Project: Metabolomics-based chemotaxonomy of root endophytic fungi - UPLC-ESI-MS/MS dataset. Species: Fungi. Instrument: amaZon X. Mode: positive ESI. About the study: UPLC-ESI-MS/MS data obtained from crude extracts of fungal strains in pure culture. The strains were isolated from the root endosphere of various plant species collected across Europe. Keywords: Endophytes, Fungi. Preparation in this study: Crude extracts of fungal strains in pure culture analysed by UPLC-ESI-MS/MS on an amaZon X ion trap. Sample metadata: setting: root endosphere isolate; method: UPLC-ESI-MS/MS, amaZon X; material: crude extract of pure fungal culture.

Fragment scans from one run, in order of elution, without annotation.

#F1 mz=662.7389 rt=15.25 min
549.2672 | 100.0
336.1589 | 92.9
449.2133 | 31.2
550.2495 | 25.4
337.1307 | 18.5
551.2654 | 12.9
218.0662 | 11.6
450.2310 | 8.3
489.3096 | 6.8
354.1515 | 6.4
607.3049 | 5.2
495.2274 | 4.5

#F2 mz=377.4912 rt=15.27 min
293.1509 | 100.0
251.1404 | 43.2
253.1287 | 29.3
307.2083 | 23.8
294.1664 | 19.8
297.2328 | 17.1
283.1920 | 17.0
183.0999 | 13.8
252.1618 | 12.4
227.1488 | 10.6
213.1513 | 9.9
269.2473 | 9.3
237.1329 | 9.1
197.1357 | 8.3
335.3051 | 6.6
199.1642 | 6.3
265.1609 | 5.9
279.1271 | 5.9
185.1643 | 5.7
223.1793 | 5.6
155.0693 | 5.2
225.1408 | 5.1
157.1113 | 5.1
308.1949 | 5.0
209.0907 | 4.5
211.1383 | 4.5
309.2142 | 4.3
239.1553 | 4.3
195.1001 | 4.1
281.1839 | 4.1

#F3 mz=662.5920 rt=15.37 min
549.2605 | 100.0
336.1305 | 91.3
449.2208 | 36.1
550.2351 | 20.5
218.1202 | 11.8
337.1539 | 11.4
551.2053 | 10.6
354.1526 | 8.2
450.2017 | 8.2
236.0717 | 5.7
489.3338 | 5.0

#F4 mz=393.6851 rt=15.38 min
268.1333 | 100.0
269.1561 | 31.0
267.1323 | 20.8
335.2393 | 17.3
251.1289 | 12.5
211.1228 | 10.0
134.0745 | 7.1
309.2291 | 6.0
213.0838 | 5.1
270.2117 | 5.0
283.1704 | 4.5
291.1611 | 4.4
199.0355 | 4.2
323.2405 | 4.0

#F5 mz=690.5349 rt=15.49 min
350.1722 | 100.0
563.2682 | 95.6
577.2704 | 54.9
336.1790 | 45.6
688.2790 | 25.1
463.2346 | 23.0
564.2186 | 14.8
351.1628 | 14.2
232.1506 | 13.7
368.1633 | 11.6
477.2620 | 11.2
578.2408 | 9.5
337.1329 | 8.4
352.1810 | 6.6
218.0793 | 6.2
464.2369 | 6.2
354.1993 | 4.9
688.4134 | 4.5
338.1401 | 4.5
565.2636 | 4.4
250.0468 | 4.1

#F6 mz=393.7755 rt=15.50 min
268.1354 | 100.0
269.1383 | 38.8
267.1226 | 19.7
335.2088 | 16.2
134.1108 | 14.4
199.0518 | 10.9
309.1688 | 9.8
211.0464 | 9.3
297.1718 | 7.4
251.1306 | 7.1
213.1831 | 6.9
241.1392 | 6.7
296.2814 | 6.5
227.1079 | 6.3
375.2064 | 5.7
291.1642 | 5.7
253.0950 | 5.5
322.2642 | 4.9
135.0822 | 4.6
313.3275 | 4.5
283.1428 | 4.4
187.0875 | 4.3
349.2501 | 4.3
229.0874 | 4.1

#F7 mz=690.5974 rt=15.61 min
350.1425 | 100.0
563.2549 | 94.2
577.2695 | 52.6
336.1309 | 46.1
688.3350 | 28.4
463.3036 | 27.9
351.1459 | 23.8
564.2496 | 19.0
232.1350 | 13.9
477.2787 | 13.6
368.2068 | 12.1
578.2245 | 11.8
337.1074 | 8.5
579.2534 | 8.5
218.0808 | 6.4
464.2060 | 5.8
565.2101 | 5.2
478.2637 | 4.5

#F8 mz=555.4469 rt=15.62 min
539.0247 | 100.0
525.0187 | 29.0
525.9949 | 19.9
511.1807 | 18.2
371.2070 | 14.9
512.9932 | 11.6
327.1652 | 10.0
467.2242 | 9.7
423.0935 | 9.3
283.1317 | 8.7
214.9282 | 7.0
536.6074 | 5.8
449.1632 | 5.7
453.0225 | 5.2
285.9735 | 5.0
292.9283 | 4.9
373.1730 | 4.7

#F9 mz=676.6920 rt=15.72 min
336.1432 | 100.0
563.2616 | 95.5
350.1451 | 54.6
549.2341 | 48.2
463.2460 | 34.7
564.2759 | 28.5
218.1118 | 19.6
337.1559 | 16.4
449.2387 | 15.5
351.1363 | 11.5
232.1143 | 11.1
550.2682 | 9.3
354.1296 | 9.1
464.2284 | 9.0
565.2974 | 7.3
481.1888 | 5.4
338.1296 | 5.1
450.1820 | 4.4

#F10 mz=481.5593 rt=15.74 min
355.2000 | 100.0
356.1812 | 22.9
325.2048 | 12.9

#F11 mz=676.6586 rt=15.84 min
563.2430 | 100.0
336.1232 | 92.3
350.1858 | 51.8
549.2407 | 51.4
463.2445 | 33.0
564.2366 | 28.3
337.1694 | 22.2
449.2116 | 12.4
354.1289 | 12.0
218.0935 | 11.9
464.2805 | 11.4
550.2715 | 11.0
232.1462 | 8.4
351.1454 | 8.2
565.2176 | 6.4

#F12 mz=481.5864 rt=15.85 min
355.1854 | 100.0
356.1563 | 27.9
325.2310 | 18.5
296.3057 | 16.5
172.1042 | 9.6
462.4990 | 8.6
453.2627 | 7.4
297.3111 | 4.9
464.3742 | 4.8
463.4738 | 4.6
450.4373 | 4.4
357.1681 | 4.3
465.2607 | 4.2
283.2061 | 4.1

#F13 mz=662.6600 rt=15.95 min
549.2432 | 100.0
336.1587 | 99.6
449.2562 | 33.4
550.2367 | 28.7
337.1425 | 25.1
218.1244 | 12.2
354.1702 | 10.7
551.2159 | 6.2
450.1867 | 5.0
467.2165 | 4.2

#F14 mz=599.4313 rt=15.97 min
433.2305 | 100.0
555.2272 | 80.9
537.1691 | 33.3
581.2958 | 28.1
467.1905 | 27.2
511.2332 | 27.2
580.3297 | 25.7
493.2446 | 24.8
597.2766 | 24.7
582.5443 | 24.1
567.2794 | 22.2
556.2511 | 20.8
579.5599 | 18.8
585.7136 | 18.7
285.0648 | 17.9
557.3115 | 16.9
562.4281 | 16.4
572.3812 | 15.8
449.1441 | 15.6
391.1417 | 15.2
415.1549 | 15.0
457.1736 | 15.0
538.1705 | 14.4
331.2120 | 12.6
309.2838 | 12.3
423.2307 | 12.1
515.9594 | 11.9
527.3348 | 11.8
513.3188 | 11.8
486.3342 | 11.4
568.3969 | 10.5
297.3343 | 10.3
393.0843 | 10.2
512.0645 | 10.2
583.1117 | 10.0
322.3029 | 9.8

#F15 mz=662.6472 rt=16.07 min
549.2427 | 100.0
336.1531 | 91.8
449.1919 | 33.0
550.2197 | 24.8
337.1161 | 19.0
218.0877 | 17.0
354.1290 | 8.5
450.2385 | 6.3
551.2530 | 5.9

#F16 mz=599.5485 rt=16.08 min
433.2234 | 100.0
555.3345 | 32.3
375.2534 | 13.1
556.2360 | 12.5
341.1394 | 12.3
332.2228 | 11.0
493.2390 | 10.6
511.1667 | 9.8
285.0240 | 9.3
582.2577 | 8.9
222.9593 | 8.4
494.1067 | 7.8
467.1016 | 7.5
358.8976 | 7.3
589.3032 | 7.0
573.5273 | 7.0
581.1595 | 7.0
459.3031 | 6.9
405.0991 | 6.8
384.2735 | 6.7
296.3065 | 6.6
429.2451 | 6.5
553.4413 | 6.4
580.6083 | 6.3
537.1174 | 5.8
302.8856 | 5.7
591.8347 | 5.3
324.2092 | 5.2
512.1158 | 5.2
360.9471 | 5.2
581.4482 | 4.9
566.5854 | 4.7
466.2546 | 4.6
589.9299 | 4.5
422.3043 | 4.4
326.1161 | 4.3

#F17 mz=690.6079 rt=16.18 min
350.1564 | 100.0
563.2450 | 86.0
577.2665 | 44.2
336.1462 | 43.3
463.2567 | 25.3
578.2407 | 20.1
688.3141 | 19.9
232.1428 | 17.8
564.1904 | 12.6
477.2116 | 12.2
351.1423 | 11.8
368.1613 | 10.3
579.2527 | 9.6
337.1920 | 8.8
352.0682 | 7.9
218.1446 | 6.8
481.2429 | 4.7
233.1097 | 4.3
464.3524 | 4.1

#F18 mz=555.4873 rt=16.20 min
553.3550 | 100.0
538.9816 | 57.6
525.0079 | 30.7
525.9744 | 14.9
511.3019 | 13.5
257.0262 | 9.4
537.3488 | 8.3
379.1675 | 6.2
228.9714 | 6.2
538.3831 | 6.0
259.0845 | 4.8
311.2901 | 4.8
536.3566 | 4.2
256.0095 | 4.2

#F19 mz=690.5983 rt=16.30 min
350.1464 | 100.0
563.2550 | 88.8
577.2556 | 52.1
336.1554 | 39.9
688.3419 | 37.4
564.2621 | 23.9
463.2696 | 23.8
232.0931 | 18.1
351.1618 | 16.7
477.2211 | 13.6
578.2968 | 12.4
337.1705 | 11.3
218.1143 | 8.4
368.1994 | 6.8
354.1275 | 5.2
464.2359 | 4.9
579.2538 | 4.4

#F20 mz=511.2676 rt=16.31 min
283.1129 | 100.0
327.1398 | 81.0
467.2878 | 50.8
495.3440 | 40.2
465.3095 | 38.2
364.3962 | 36.1
371.1119 | 33.9
342.7713 | 29.8
425.1593 | 27.6
464.9446 | 26.5
449.2862 | 26.3
493.1743 | 25.5
442.0289 | 23.6
423.1925 | 23.2
343.0927 | 21.7
494.3654 | 21.1
361.0821 | 20.6
440.2694 | 20.5
468.1988 | 20.0
302.9920 | 19.9
409.3422 | 19.1
305.1468 | 19.1
343.7539 | 16.9
297.1782 | 15.5
434.0867 | 15.3
451.1026 | 15.2
405.1475 | 15.0
439.2542 | 14.9
285.1393 | 14.6
443.2453 | 14.3
492.3563 | 13.7
428.1328 | 13.5
176.9682 | 13.4
383.1356 | 13.4
241.0843 | 12.6
373.1758 | 12.4

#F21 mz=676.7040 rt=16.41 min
563.2611 | 100.0
336.1203 | 97.0
350.1683 | 56.3
549.2612 | 49.0
463.2121 | 32.5
564.2439 | 26.0
337.1713 | 24.4
449.2141 | 20.2
218.0997 | 16.6
351.1223 | 11.0
354.1133 | 9.9
565.2807 | 8.9
550.2034 | 8.0
464.2272 | 6.7
232.1291 | 6.3
250.1189 | 4.9
368.1365 | 4.5
641.1017 | 4.2

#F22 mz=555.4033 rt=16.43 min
538.9974 | 100.0
525.0050 | 40.5
526.0789 | 31.7
511.2052 | 29.4
513.0087 | 23.1
371.1368 | 21.4
553.3853 | 20.4
324.3413 | 14.2
327.0663 | 9.1
387.1488 | 8.8
449.2834 | 8.6
177.0787 | 8.5
537.3015 | 8.1
283.3101 | 7.7
496.3748 | 7.4
405.1082 | 6.3
222.1822 | 6.3
538.4088 | 6.3
509.2098 | 6.1
497.2221 | 5.9
536.2726 | 5.6
325.2603 | 5.5
523.9573 | 5.5
299.1439 | 5.2
442.2802 | 5.2
258.1208 | 5.1
522.2406 | 5.1
172.9592 | 5.0
468.1704 | 5.0
483.3580 | 4.8
540.2408 | 4.7
509.9546 | 4.6
386.1983 | 4.5
434.1469 | 4.4
284.2618 | 4.2
388.1301 | 4.2

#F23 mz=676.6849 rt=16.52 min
563.2543 | 100.0
336.1494 | 90.2
350.1509 | 53.0
549.2728 | 45.2
463.2403 | 23.1
564.2566 | 23.0
337.1721 | 15.6
354.1526 | 14.7
218.0688 | 13.3
351.1385 | 13.2
550.2747 | 11.9
449.2492 | 11.2
464.2545 | 9.3
232.1299 | 6.3
236.0954 | 5.6
565.3118 | 4.7
450.2290 | 4.5

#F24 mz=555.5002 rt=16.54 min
538.9948 | 100.0
525.9888 | 58.7
524.9878 | 55.8
511.1600 | 29.1
538.2634 | 20.2
553.3308 | 17.5
536.3459 | 14.9
512.1707 | 14.1
390.2773 | 12.9
311.3224 | 12.5
537.2986 | 12.2
467.2705 | 11.7
371.2003 | 11.5
493.1335 | 11.2
481.2385 | 9.8
449.2361 | 9.2
257.0127 | 9.2
541.9119 | 8.5
385.1671 | 7.9
296.2731 | 7.6
285.1403 | 7.6
387.1509 | 7.1
391.3634 | 6.4
177.1167 | 6.3
327.0110 | 6.1
513.1539 | 6.0
298.3207 | 5.8
425.3000 | 5.8
453.3846 | 5.7
510.0223 | 5.3
283.2177 | 5.3
535.1781 | 5.2
215.0916 | 5.2
380.9290 | 5.1
424.3012 | 5.0
327.2586 | 5.0

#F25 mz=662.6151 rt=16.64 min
549.2603 | 100.0
336.1216 | 92.3
449.2032 | 31.4
550.2618 | 19.2
337.1308 | 17.3
218.0687 | 12.3
354.1100 | 7.6
450.2603 | 6.1
551.2496 | 5.5
236.1079 | 5.0

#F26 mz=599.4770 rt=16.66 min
555.2013 | 100.0
436.3815 | 62.9
537.2596 | 42.9
581.3340 | 33.1
418.3269 | 31.0
597.2507 | 29.5
582.4250 | 27.9
493.1524 | 27.2
556.1641 | 25.6
511.2601 | 25.0
528.5099 | 24.8
285.0977 | 22.8
569.1381 | 22.3
564.4637 | 22.3
583.2406 | 20.2
400.2504 | 19.5
388.2596 | 18.9
361.1475 | 18.8
433.3240 | 18.0
580.5724 | 17.2
580.3605 | 16.9
360.9957 | 16.6
577.2091 | 16.0
335.2513 | 15.9
467.2381 | 15.8
423.1155 | 14.4
214.9593 | 13.8
304.1204 | 13.7
392.2145 | 13.5
415.1496 | 12.7
317.2718 | 12.3
310.2406 | 11.9
553.4017 | 11.9
253.0218 | 11.3
256.9599 | 11.2
372.2863 | 10.8

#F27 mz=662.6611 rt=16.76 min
549.2317 | 100.0
336.1321 | 97.4
449.2195 | 34.1
550.2300 | 23.3
337.1234 | 16.8
218.0847 | 16.7
354.1370 | 11.3
551.2473 | 4.7
338.2203 | 4.6
450.2254 | 4.3

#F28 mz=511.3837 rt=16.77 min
283.1162 | 100.0
303.0754 | 73.5
327.1406 | 53.0
495.2277 | 50.8
467.1660 | 43.3
425.1908 | 39.6
493.2497 | 38.5
371.1678 | 37.5
465.3128 | 34.0
509.2925 | 33.8
456.0843 | 33.6
466.9631 | 32.9
333.3048 | 31.4
495.4043 | 30.7
492.5671 | 30.1
343.0673 | 27.9
379.2118 | 27.2
324.3078 | 25.5
297.3471 | 25.3
491.3513 | 24.8
492.9332 | 24.5
296.3091 | 24.4
341.8615 | 24.3
492.2157 | 23.9
344.1103 | 23.6
367.1598 | 22.6
466.2735 | 22.6
453.1660 | 22.1
468.1412 | 21.4
429.3667 | 20.8
380.2453 | 19.5
361.1984 | 19.4
447.1661 | 19.3
405.1521 | 19.2
480.8037 | 19.0
478.4048 | 17.9

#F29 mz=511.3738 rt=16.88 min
283.1349 | 100.0
467.1559 | 70.5
343.0517 | 55.2
327.1887 | 53.3
465.2213 | 42.4
493.3002 | 37.2
449.1642 | 34.6
468.2222 | 34.4
492.3782 | 34.1
495.2791 | 28.9
509.3023 | 24.9
478.3769 | 21.5
335.0541 | 20.4
494.4254 | 18.8
452.3726 | 17.8
361.1182 | 17.5
296.3014 | 16.8
504.1784 | 15.6
303.1068 | 15.1
377.2418 | 14.5
371.2058 | 14.4
491.3921 | 14.2
345.0552 | 14.1
443.1159 | 14.1
341.0964 | 13.8
461.2238 | 13.8
423.2471 | 12.5
442.1467 | 12.5
379.1152 | 11.6
483.2210 | 11.5
256.7112 | 11.5
446.0833 | 11.3
276.8671 | 10.7
433.9794 | 10.6
459.3250 | 10.5
405.2479 | 10.3

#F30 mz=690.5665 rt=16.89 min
563.2684 | 100.0
350.1488 | 82.7
577.2617 | 52.2
336.1399 | 42.7
688.2993 | 37.4
463.2214 | 24.5
564.2841 | 18.5
232.1038 | 18.4
351.1553 | 16.1
578.2513 | 13.2
687.2918 | 11.0
477.2825 | 9.8
218.1268 | 8.9
337.1352 | 8.8
464.2365 | 8.1
368.1600 | 7.0
565.2637 | 5.8
352.1351 | 4.9
